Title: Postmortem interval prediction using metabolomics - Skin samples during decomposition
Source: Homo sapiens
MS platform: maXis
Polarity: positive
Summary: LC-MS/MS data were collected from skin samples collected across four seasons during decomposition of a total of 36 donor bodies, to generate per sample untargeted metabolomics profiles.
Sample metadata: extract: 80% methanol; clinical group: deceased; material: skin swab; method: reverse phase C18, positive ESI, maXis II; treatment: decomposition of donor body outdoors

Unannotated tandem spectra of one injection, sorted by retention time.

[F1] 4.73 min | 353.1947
m/e | Int.
164.9830 | 10
165.0885 | 15
171.1175 | 9
179.1334 | 8
195.1001 | 11
222.0911 | 8
257.1090 | 9
272.0118 | 9
315.2442 | 10
334.2430 | 8
335.2207 | 14
351.1552 | 21
351.2105 | 88
353.1983 | 100

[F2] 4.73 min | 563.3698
m/e | Int.
143.1144 | 22
149.0534 | 34
213.1033 | 28
227.1245 | 59
261.1168 | 32
323.1793 | 28
331.1893 | 19
337.1059 | 37
365.1187 | 18
397.1809 | 24
431.2725 | 20
560.2962 | 18
560.3389 | 23
561.3394 | 100

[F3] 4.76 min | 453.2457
m/e | Int.
109.0992 | 11
125.0984 | 14
126.0695 | 10
183.0981 | 10
199.0720 | 10
227.1291 | 26
235.0914 | 11
268.1014 | 15
294.1783 | 11
323.0726 | 10
451.0957 | 10
451.2016 | 20
451.2612 | 58
453.2434 | 100

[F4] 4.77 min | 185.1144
m/e | Int.
129.0990 | 7
139.1102 | 7
148.1066 | 6
166.0938 | 6
167.1071 | 12
167.1247 | 8
167.1446 | 7
169.0876 | 7
185.1131 | 100

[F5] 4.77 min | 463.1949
m/e | Int.
139.0388 | 2
198.0782 | 4
233.0771 | 8
256.0489 | 2
261.1086 | 3
262.1194 | 4
273.1716 | 4
337.1926 | 3
347.1078 | 12
348.1248 | 2
460.2798 | 3
461.2184 | 6
461.2719 | 9
463.1927 | 100

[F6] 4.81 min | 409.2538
m/e | Int.
109.0658 | 9
111.0860 | 7
119.0904 | 5
154.0594 | 5
180.0841 | 4
235.1271 | 5
251.1282 | 5
269.1449 | 6
311.2215 | 5
331.1653 | 5
333.1705 | 5
391.2074 | 5
407.2468 | 24
409.2571 | 100

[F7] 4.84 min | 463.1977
m/e | Int.
179.1004 | 6
181.0892 | 8
194.0536 | 5
227.1257 | 6
243.1060 | 5
249.1113 | 5
253.1442 | 5
260.1550 | 5
262.1580 | 7
269.1349 | 10
347.1058 | 5
461.2692 | 7
461.2940 | 10
463.1949 | 100

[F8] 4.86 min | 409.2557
m/e | Int.
123.0850 | 3
209.1090 | 3
223.1310 | 3
249.1372 | 3
251.1649 | 3
251.1897 | 4
273.1903 | 3
277.1933 | 3
351.2127 | 3
389.2313 | 5
391.2209 | 4
407.1406 | 3
407.2213 | 12
409.2546 | 100

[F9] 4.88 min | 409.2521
m/e | Int.
177.1758 | 3
195.0990 | 4
269.1306 | 5
275.2157 | 4
279.0784 | 3
289.1937 | 5
298.1510 | 3
299.2488 | 3
328.6964 | 3
371.2348 | 4
391.2104 | 4
407.1874 | 7
407.2346 | 22
409.2556 | 100

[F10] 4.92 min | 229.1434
m/e | Int.
99.0514 | 6
105.0033 | 4
105.0284 | 11
109.1010 | 13
119.0721 | 4
137.0310 | 5
137.1003 | 4
149.0613 | 5
151.1172 | 4
155.0939 | 10
159.1168 | 4
173.0861 | 4
211.0957 | 5
229.1455 | 100

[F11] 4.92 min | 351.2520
m/e | Int.
93.0664 | 13
105.0676 | 8
161.1374 | 13
167.1435 | 6
171.1153 | 8
249.2115 | 6
253.1425 | 9
259.2061 | 11
277.1934 | 6
277.2135 | 8
333.2045 | 7
334.2090 | 6
349.1813 | 12
351.2475 | 100

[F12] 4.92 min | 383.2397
m/e | Int.
163.1127 | 15
165.0913 | 13
179.1088 | 14
179.1439 | 11
207.1384 | 31
245.1921 | 12
291.1996 | 61
292.2017 | 16
293.1992 | 10
335.2209 | 11
365.2310 | 100
366.2366 | 18
367.2429 | 12
381.2102 | 33

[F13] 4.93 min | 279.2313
m/e | Int.
95.0899 | 17
96.0476 | 17
107.0793 | 16
125.0972 | 16
127.1105 | 29
133.0723 | 20
135.0793 | 23
139.0919 | 18
149.0966 | 18
174.1373 | 17
261.2042 | 23
277.1879 | 23
277.2029 | 27
279.2285 | 100

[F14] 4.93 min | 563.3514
m/e | Int.
189.1172 | 13
213.1076 | 13
227.1323 | 18
337.1019 | 16
373.2242 | 29
387.2311 | 22
401.2226 | 23
415.2111 | 14
525.3160 | 16
543.3248 | 26
544.3091 | 15
561.3128 | 60
561.3414 | 44
563.3556 | 100

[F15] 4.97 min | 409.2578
m/e | Int.
99.0798 | 6
153.0909 | 4
161.0962 | 5
167.1080 | 6
181.1964 | 4
183.0997 | 4
220.1887 | 5
223.0571 | 4
279.1583 | 7
377.1821 | 4
391.2504 | 5
407.1898 | 9
407.2387 | 10
409.2537 | 100

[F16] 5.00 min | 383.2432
m/e | Int.
149.0612 | 23
175.1102 | 23
193.1206 | 48
215.1190 | 23
245.1649 | 25
291.1521 | 22
291.1985 | 67
347.2237 | 28
365.2266 | 100
366.2348 | 25
381.1273 | 29
381.1804 | 32
381.2213 | 32
381.2650 | 20

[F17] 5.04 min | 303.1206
m/e | Int.
140.1540 | 12
153.0873 | 12
155.1137 | 8
163.0511 | 8
178.0885 | 8
183.1242 | 9
205.1645 | 10
223.1639 | 10
227.1723 | 11
267.1986 | 9
283.1965 | 8
285.1695 | 16
301.1687 | 8
303.1174 | 100

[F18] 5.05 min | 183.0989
m/e | Int.
109.0266 | 6
125.0597 | 12
144.8668 | 3
148.1063 | 5
166.1032 | 6
167.1456 | 4
183.0992 | 100

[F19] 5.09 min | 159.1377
m/e | Int.
89.0580 | 96
101.0628 | 100
105.0241 | 88
119.0894 | 81
139.1009 | 97

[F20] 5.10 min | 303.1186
m/e | Int.
137.0552 | 8
145.0930 | 8
147.0834 | 8
167.1054 | 8
169.1143 | 7
175.0665 | 7
183.1039 | 7
241.1842 | 10
265.1738 | 8
267.1849 | 9
268.1963 | 7
284.1855 | 7
301.1769 | 8
303.1194 | 100

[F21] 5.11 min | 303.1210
m/e | Int.
95.0857 | 14
127.1141 | 13
160.0784 | 11
171.0801 | 11
175.1280 | 10
200.1248 | 11
201.1210 | 13
215.1752 | 12
265.2284 | 11
267.1254 | 10
285.2313 | 11
290.1448 | 15
301.1473 | 10
303.1216 | 100

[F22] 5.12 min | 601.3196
m/e | Int.
227.1293 | 24
229.1335 | 13
261.1004 | 32
333.1707 | 11
365.1316 | 100
366.1389 | 17
397.2174 | 15
413.2074 | 18
583.3084 | 24
584.3088 | 18
585.3517 | 11
598.3260 | 65
599.2967 | 24
599.3451 | 44

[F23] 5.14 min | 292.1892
m/e | Int.
105.0307 | 20
108.0848 | 18
139.0770 | 18
195.1419 | 15
208.2027 | 22
228.1742 | 19
232.1457 | 21
232.1653 | 26
233.0853 | 17
238.0197 | 15
263.2177 | 20
264.2143 | 23
275.1634 | 32
292.1855 | 100

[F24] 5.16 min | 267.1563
m/e | Int.
97.1034 | 12
125.0828 | 14
141.0876 | 10
169.1237 | 8
176.0757 | 6
209.1122 | 8
215.1774 | 8
217.1077 | 7
221.1460 | 9
224.1406 | 7
238.1764 | 9
249.1499 | 20
265.1107 | 7
267.1540 | 100

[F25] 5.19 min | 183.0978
m/e | Int.
119.0891 | 83
123.0765 | 100
155.1165 | 28

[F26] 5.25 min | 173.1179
m/e | Int.
108.0874 | 36
109.0710 | 37
109.1040 | 100
110.1000 | 36
119.0761 | 27
119.0916 | 43
132.0979 | 25
155.1013 | 61
156.0694 | 11

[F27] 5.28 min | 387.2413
m/e | Int.
121.0339 | 40
133.0950 | 43
139.1021 | 53
213.1441 | 47
252.1383 | 56
277.2094 | 100
293.2100 | 100
311.1848 | 46
351.1444 | 44
367.2462 | 85
368.2477 | 54
369.2275 | 73
369.2647 | 82
377.1434 | 48

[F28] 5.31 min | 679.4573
m/e | Int.
335.2203 | 9
337.1034 | 33
337.2343 | 4
338.1115 | 4
353.2316 | 5
365.1350 | 79
365.2441 | 5
366.1390 | 16
367.1454 | 5
367.2015 | 6
677.3817 | 7
679.4581 | 100

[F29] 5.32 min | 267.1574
m/e | Int.
99.0772 | 4
157.0987 | 5
177.0927 | 5
182.1493 | 4
207.1497 | 5
225.1798 | 5
243.0571 | 5
248.8075 | 4
249.1457 | 7
251.2269 | 5
263.0625 | 6
265.1388 | 4
265.1841 | 12
267.1552 | 100

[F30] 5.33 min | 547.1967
m/e | Int.
227.1264 | 7
233.0786 | 25
245.1299 | 6
261.1111 | 5
335.2214 | 47
336.2266 | 11
337.1043 | 100
337.2332 | 11
338.1122 | 12
529.3083 | 7
529.3387 | 4
544.3145 | 5
545.1418 | 4
545.3395 | 25

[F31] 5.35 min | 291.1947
m/e | Int.
99.0835 | 61
125.0819 | 57
127.1175 | 70
150.1016 | 73
151.1160 | 100
174.1268 | 57
177.1260 | 84
191.1864 | 82
193.1283 | 81
224.1469 | 56
234.0982 | 80
246.1970 | 57
273.1150 | 59
273.1826 | 90

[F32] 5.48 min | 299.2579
m/e | Int.
91.0541 | 99
101.0613 | 99
105.0336 | 61
109.1008 | 83
125.1245 | 60
163.0816 | 51
167.1472 | 80
207.1766 | 76
263.2322 | 100
264.2415 | 80
279.2343 | 98
281.2036 | 78
283.2861 | 65
297.2153 | 64

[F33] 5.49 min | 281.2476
m/e | Int.
83.0832 | 77
95.0906 | 88
111.0887 | 65
139.1450 | 98
141.0891 | 71
151.1182 | 60
153.0869 | 60
166.1152 | 70
179.0003 | 100
193.1637 | 81
207.1737 | 82
261.2212 | 89
263.2141 | 68
263.2473 | 66

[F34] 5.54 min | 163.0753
m/e | Int.
105.0271 | 16
163.0753 | 100

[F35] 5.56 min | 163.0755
m/e | Int.
101.0876 | 8
105.0299 | 48
106.0320 | 6
110.0541 | 3
117.0731 | 8
121.0345 | 9
155.0154 | 7
163.0780 | 100

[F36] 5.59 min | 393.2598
m/e | Int.
83.0529 | 4
105.0335 | 5
161.0958 | 6
161.1225 | 5
165.0531 | 5
165.1300 | 4
227.0530 | 7
233.0819 | 7
233.1085 | 4
263.0869 | 4
303.2199 | 5
337.0874 | 5
391.2451 | 58
393.2618 | 100

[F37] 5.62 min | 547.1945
m/e | Int.
233.0764 | 15
337.1056 | 100
338.1058 | 18
339.1053 | 6
545.3043 | 8
545.3499 | 9

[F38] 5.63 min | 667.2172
m/e | Int.
215.0606 | 8
233.0733 | 8
335.2308 | 8
337.0143 | 7
337.1049 | 100
337.2275 | 11
338.1100 | 27
349.1641 | 6
352.2220 | 9
353.1841 | 7
353.2341 | 9
665.2088 | 6
665.2847 | 8
665.4029 | 9

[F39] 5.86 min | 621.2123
m/e | Int.
241.1705 | 6
303.2301 | 5
307.2107 | 7
325.1774 | 5
337.1033 | 100
337.2410 | 6
338.1043 | 20
393.9785 | 5
505.2874 | 5
618.2897 | 16
618.3152 | 16
619.3079 | 8
619.3428 | 12
619.4055 | 5

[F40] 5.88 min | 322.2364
m/e | Int.
91.0514 | 25
127.1570 | 27
136.9991 | 53
150.0524 | 22
165.0645 | 22
182.1130 | 24
201.1430 | 24
206.1590 | 28
223.1462 | 23
267.1392 | 25
299.1272 | 27
320.2009 | 33
320.2375 | 25
322.2392 | 100

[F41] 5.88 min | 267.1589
m/e | Int.
81.0722 | 73
93.0692 | 53
97.0915 | 54
111.0823 | 63
151.1019 | 91
155.1113 | 73
183.1715 | 57
193.1551 | 62
227.0948 | 61
248.2511 | 59
249.1274 | 86
249.1550 | 56
249.2005 | 100
265.1516 | 56

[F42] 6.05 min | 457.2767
m/e | Int.
109.1043 | 6
118.0889 | 6
215.1390 | 6
229.1046 | 6
241.1929 | 6
278.2079 | 7
279.2296 | 7
381.2448 | 7
441.2439 | 7
455.1726 | 10
455.2031 | 9
455.2754 | 7
455.3344 | 7
457.2835 | 100

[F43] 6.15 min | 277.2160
m/e | Int.
94.0778 | 9
117.0623 | 8
135.1159 | 11
141.0901 | 10
147.1068 | 14
151.1117 | 14
161.0885 | 9
165.1104 | 10
171.1173 | 12
175.1134 | 8
175.1476 | 10
249.2116 | 8
259.2024 | 11
277.2120 | 100

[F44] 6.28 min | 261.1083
m/e | Int.
81.0716 | 3
93.0686 | 3
105.0656 | 2
193.1281 | 2
203.0115 | 3
219.0092 | 1
232.1782 | 1
239.1368 | 2
257.0644 | 3
258.1497 | 2
259.0867 | 3
261.1090 | 100

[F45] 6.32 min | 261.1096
m/e | Int.
81.0608 | 2
93.9819 | 2
100.0773 | 3
233.1315 | 3
241.0982 | 2
244.8937 | 1
245.2288 | 2
246.0958 | 1
259.2720 | 1
261.1100 | 100

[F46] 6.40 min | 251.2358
m/e | Int.
97.0684 | 5
109.1003 | 5
123.1187 | 9
141.0760 | 6
151.1466 | 6
153.1282 | 4
165.0641 | 5
169.1237 | 6
169.1573 | 15
170.1673 | 5
221.1955 | 4
233.1508 | 5
233.2352 | 5
251.2330 | 100

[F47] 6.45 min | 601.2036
m/e | Int.
133.0879 | 7
209.1944 | 3
221.1444 | 3
233.0834 | 4
261.1053 | 10
283.2706 | 6
305.2016 | 3
319.2221 | 4
365.0497 | 3
365.1364 | 46
366.1344 | 6
381.0970 | 4
599.4120 | 3
601.2061 | 100

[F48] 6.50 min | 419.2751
m/e | Int.
85.0534 | 4
85.0997 | 5
133.0820 | 6
163.0726 | 24
169.0089 | 4
177.0901 | 4
177.1115 | 5
239.1463 | 8
271.0773 | 8
299.1282 | 4
305.1624 | 5
351.1346 | 5
401.2086 | 5
419.2758 | 100

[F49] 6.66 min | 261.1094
m/e | Int.
169.0237 | 4
179.1755 | 2
234.2222 | 4
243.1507 | 5
244.1984 | 3
245.0430 | 3
257.0925 | 2
261.1060 | 100

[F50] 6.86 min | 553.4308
m/e | Int.
111.1146 | 20
133.0849 | 85
177.1070 | 60
183.2144 | 21
271.2342 | 26
271.2578 | 23
315.2852 | 41
327.2117 | 36
371.2141 | 59
372.2102 | 27
393.2393 | 19
455.3782 | 47
551.3484 | 35
553.4241 | 100

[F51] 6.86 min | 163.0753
m/e | Int.
92.0540 | 37
105.0342 | 100
135.0386 | 64
147.0441 | 18

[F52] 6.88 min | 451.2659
m/e | Int.
99.0820 | 1
137.0881 | 1
172.1204 | 2
210.1040 | 2
243.1783 | 2
267.1374 | 1
395.2006 | 2
431.2841 | 2
433.3205 | 2
435.3518 | 2
449.2332 | 3
449.2657 | 1
449.3032 | 2
451.2642 | 100

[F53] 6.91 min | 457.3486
m/e | Int.
93.0701 | 2
117.0932 | 2
191.1733 | 2
205.1578 | 2
207.0658 | 2
207.1723 | 8
215.1368 | 2
259.2079 | 2
437.3403 | 2
439.3264 | 3
441.3419 | 3
455.2933 | 3
455.3436 | 10
457.3493 | 100

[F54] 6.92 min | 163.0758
m/e | Int.
105.0330 | 28
163.0770 | 100

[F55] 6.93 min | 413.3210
m/e | Int.
131.0380 | 2
187.0973 | 2
203.1293 | 2
247.1544 | 2
259.2292 | 2
263.1850 | 2
337.2886 | 2
347.2176 | 2
393.1410 | 2
393.3347 | 3
396.4191 | 2
411.2270 | 2
411.3216 | 4
413.3211 | 100

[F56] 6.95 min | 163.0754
m/e | Int.
105.0309 | 32
163.0763 | 100

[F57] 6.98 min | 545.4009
m/e | Int.
227.1250 | 3
233.0808 | 3
245.1343 | 2
325.1672 | 2
337.1021 | 20
338.0941 | 3
452.3913 | 2
464.2810 | 2
465.3380 | 3
507.3020 | 5
525.3823 | 2
542.4251 | 2
543.3455 | 5
545.3985 | 100

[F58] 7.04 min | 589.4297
m/e | Int.
119.0910 | 2
141.1744 | 1
179.1448 | 1
193.1258 | 1
261.1126 | 1
289.1418 | 2
341.2906 | 1
361.2581 | 2
379.2243 | 1
409.3429 | 4
569.3412 | 2
587.2793 | 2
587.3890 | 2
589.4274 | 100

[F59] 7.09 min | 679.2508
m/e | Int.
337.1052 | 57
338.1099 | 10
365.1356 | 100
366.1382 | 25
677.4800 | 28

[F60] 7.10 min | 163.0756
m/e | Int.
105.0337 | 69
163.0754 | 100

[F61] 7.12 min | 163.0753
m/e | Int.
105.0354 | 53
107.0736 | 12
163.0715 | 100

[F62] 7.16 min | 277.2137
m/e | Int.
91.0524 | 8
105.0688 | 7
169.0189 | 7
179.1037 | 5
194.0556 | 4
194.1559 | 4
213.1648 | 9
221.0945 | 7
257.9065 | 5
275.0738 | 6
277.2120 | 100

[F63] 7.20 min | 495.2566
m/e | Int.
109.0703 | 3
193.1271 | 3
195.1439 | 3
221.1384 | 2
283.1747 | 4
327.0541 | 2
365.1357 | 3
383.1205 | 8
439.1848 | 14
440.1992 | 8
479.3900 | 5
492.3644 | 2
493.3188 | 14
495.2535 | 100

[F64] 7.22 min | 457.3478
m/e | Int.
109.1003 | 4
179.0087 | 4
187.1469 | 5
197.0124 | 8
199.1488 | 4
271.0739 | 5
271.1660 | 5
327.1552 | 9
349.2773 | 4
395.3375 | 7
439.2754 | 4
441.3394 | 10
455.3472 | 12
457.3489 | 100

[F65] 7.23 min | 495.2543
m/e | Int.
85.0322 | 7
95.0855 | 7
101.0531 | 8
125.0882 | 11
165.1209 | 8
274.1975 | 9
325.1923 | 8
383.1280 | 9
439.1860 | 20
440.2044 | 10
451.3221 | 10
476.3474 | 9
493.2290 | 11
493.3254 | 100

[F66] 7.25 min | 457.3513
m/e | Int.
173.1323 | 6
187.1128 | 6
187.1519 | 6
205.1534 | 6
395.3356 | 9
396.3257 | 7
421.2953 | 5
421.3434 | 11
439.3672 | 12
440.3773 | 5
441.3442 | 5
455.2961 | 21
455.3499 | 100
457.3505 | 63

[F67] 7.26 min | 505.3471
m/e | Int.
81.0302 | 5
159.0990 | 5
175.1390 | 5
177.1130 | 9
229.1484 | 4
231.1068 | 5
249.2131 | 4
277.2180 | 4
465.3239 | 6
486.2241 | 5
502.3129 | 5
502.3790 | 14
503.3284 | 8
505.3457 | 100

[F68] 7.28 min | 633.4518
m/e | Int.
213.0588 | 19
222.1491 | 19
254.1428 | 24
261.1030 | 27
275.0776 | 19
295.2032 | 18
325.2016 | 20
333.1760 | 28
337.1057 | 52
495.2425 | 19
595.4718 | 19
600.4869 | 19
631.3862 | 31
631.4264 | 100

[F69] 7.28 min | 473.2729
m/e | Int.
113.0251 | 58
185.0030 | 49
191.1651 | 48
203.1749 | 40
231.0150 | 54
287.0674 | 62
299.2603 | 44
315.1453 | 47
343.1320 | 54
371.2015 | 52
411.3216 | 79
412.3275 | 44
471.3360 | 100
471.3723 | 40

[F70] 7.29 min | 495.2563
m/e | Int.
283.1726 | 3
373.2431 | 4
439.1310 | 4
439.1971 | 8
440.1844 | 3
441.2128 | 10
442.2124 | 4
457.3334 | 5
479.3598 | 5
479.3996 | 5
480.4127 | 3
492.3221 | 3
493.3298 | 6
495.2560 | 100

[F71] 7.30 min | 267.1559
m/e | Int.
127.1109 | 13
141.0952 | 9
169.1218 | 8
182.1104 | 7
223.1170 | 9
249.1209 | 7
265.2401 | 5
267.1553 | 100

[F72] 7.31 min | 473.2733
m/e | Int.
185.0025 | 22
185.1564 | 20
191.1843 | 23
203.0190 | 69
212.9994 | 21
213.9701 | 20
261.1107 | 37
269.1959 | 27
299.2570 | 30
315.1353 | 22
411.2953 | 21
455.3473 | 20
471.3319 | 100
473.2747 | 36

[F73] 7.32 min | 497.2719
m/e | Int.
177.1074 | 5
261.1070 | 9
283.1763 | 4
295.2310 | 5
311.2390 | 5
365.1947 | 14
385.1456 | 9
441.2067 | 20
442.2042 | 5
479.3988 | 22
481.3218 | 7
495.2522 | 34
495.3561 | 6
497.2694 | 100

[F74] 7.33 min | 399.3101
m/e | Int.
125.0571 | 62
127.1073 | 44
167.1453 | 44
203.0145 | 50
239.2325 | 63
276.1652 | 57
341.2964 | 44
361.3185 | 75
379.3258 | 60
379.3614 | 56
381.3268 | 100
397.3006 | 72
397.3304 | 71
397.3774 | 52

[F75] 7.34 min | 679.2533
m/e | Int.
337.1035 | 54
338.1046 | 10
339.1108 | 6
365.1357 | 100
366.1374 | 34
367.1489 | 5
369.2863 | 5
677.4287 | 6
677.4933 | 9

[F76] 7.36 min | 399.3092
m/e | Int.
85.0691 | 13
109.0217 | 9
136.1229 | 11
157.1099 | 17
165.1056 | 8
185.1370 | 12
189.1159 | 12
211.2083 | 9
223.2043 | 8
274.1743 | 9
379.3299 | 10
397.2988 | 25
397.3399 | 12
399.3092 | 100

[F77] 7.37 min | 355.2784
m/e | Int.
113.1235 | 19
123.1111 | 13
135.1130 | 17
151.1479 | 17
261.2193 | 29
263.2156 | 13
265.2480 | 24
309.3078 | 15
313.1295 | 14
331.2914 | 31
336.3096 | 12
339.2918 | 34
353.2440 | 18
355.2811 | 100

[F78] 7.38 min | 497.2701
m/e | Int.
95.0912 | 5
183.1534 | 5
183.1759 | 5
221.1499 | 4
277.2125 | 7
295.1508 | 4
295.2296 | 7
296.2265 | 7
385.1262 | 5
441.2094 | 15
495.2341 | 8
495.2753 | 6
495.3275 | 4
497.2695 | 100

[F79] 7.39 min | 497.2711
m/e | Int.
95.0778 | 5
109.0653 | 6
171.0890 | 5
183.1776 | 6
261.0996 | 11
277.2078 | 10
295.1785 | 7
295.2265 | 8
296.2337 | 6
441.2144 | 20
481.3482 | 10
495.2409 | 7
495.3381 | 7
497.2715 | 100

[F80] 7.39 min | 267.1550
m/e | Int.
114.0540 | 8
137.0955 | 8
139.0970 | 6
149.1304 | 6
149.1384 | 8
173.0906 | 8
179.1853 | 9
213.1819 | 6
249.1569 | 7
267.1541 | 100

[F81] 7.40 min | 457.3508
m/e | Int.
169.0155 | 18
197.0021 | 13
199.0285 | 15
205.1623 | 15
253.0703 | 16
273.0583 | 11
290.1895 | 15
333.2281 | 15
396.3731 | 13
411.3407 | 15
441.3402 | 12
455.3040 | 14
455.3497 | 29
457.3503 | 100

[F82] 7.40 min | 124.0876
m/e | Int.
124.0878 | 100
124.1088 | 11

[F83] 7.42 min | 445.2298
m/e | Int.
92.0597 | 19
95.0903 | 11
139.0701 | 12
233.0756 | 12
234.1079 | 11
359.3174 | 14
382.3071 | 17
389.1534 | 25
402.3444 | 12
424.3281 | 12
425.3474 | 24
443.2000 | 12
443.2764 | 21
443.3401 | 100

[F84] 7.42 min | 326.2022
m/e | Int.
109.0804 | 20
121.0669 | 18
152.0667 | 21
161.1318 | 19
165.1683 | 18
167.0940 | 19
185.0973 | 16
207.0652 | 16
211.2104 | 26
263.2639 | 18
291.2765 | 20
307.2702 | 31
309.2720 | 15
326.1999 | 100

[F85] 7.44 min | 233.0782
m/e | Int.
149.0613 | 2
189.1315 | 4
233.0815 | 100

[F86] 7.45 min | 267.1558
m/e | Int.
143.1071 | 20
149.1328 | 11
177.1616 | 4
249.1416 | 17
251.2308 | 12
265.2432 | 9
267.1519 | 100

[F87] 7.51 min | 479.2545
m/e | Int.
147.1123 | 10
163.0790 | 7
165.0694 | 9
195.1132 | 8
215.1630 | 8
263.2021 | 8
373.0645 | 8
423.1843 | 12
423.2101 | 8
440.3278 | 7
459.2786 | 14
459.3333 | 14
461.3746 | 9
479.2591 | 100

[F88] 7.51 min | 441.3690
m/e | Int.
95.0872 | 53
111.1130 | 45
137.1314 | 43
163.0596 | 41
189.1683 | 53
205.1598 | 88
205.1907 | 59
327.2631 | 53
406.3573 | 44
423.2751 | 69
423.3203 | 92
423.3578 | 100
424.3579 | 81
439.3247 | 69

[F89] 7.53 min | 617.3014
m/e | Int.
179.0554 | 4
259.0332 | 6
269.1337 | 22
275.0348 | 4
315.0905 | 16
317.1614 | 3
331.0957 | 7
333.1049 | 3
389.1640 | 5
515.2403 | 4
543.2346 | 4
561.2390 | 3
615.4088 | 4
617.3073 | 100

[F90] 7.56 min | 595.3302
m/e | Int.
98.9980 | 12
100.0141 | 13
175.1288 | 12
180.9910 | 100
209.0748 | 14
237.0503 | 12
293.1060 | 11
298.1707 | 12
299.1823 | 11
350.1770 | 10
465.1932 | 20
467.1712 | 13
521.2432 | 21
539.2500 | 14

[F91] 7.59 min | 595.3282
m/e | Int.
99.0066 | 78
155.0738 | 18
180.9892 | 100
237.0442 | 35
237.1405 | 15
349.1784 | 25
367.1794 | 14
465.1895 | 29
466.1987 | 12
521.2633 | 29
592.4105 | 14
593.3535 | 20
593.4177 | 18
595.3329 | 22
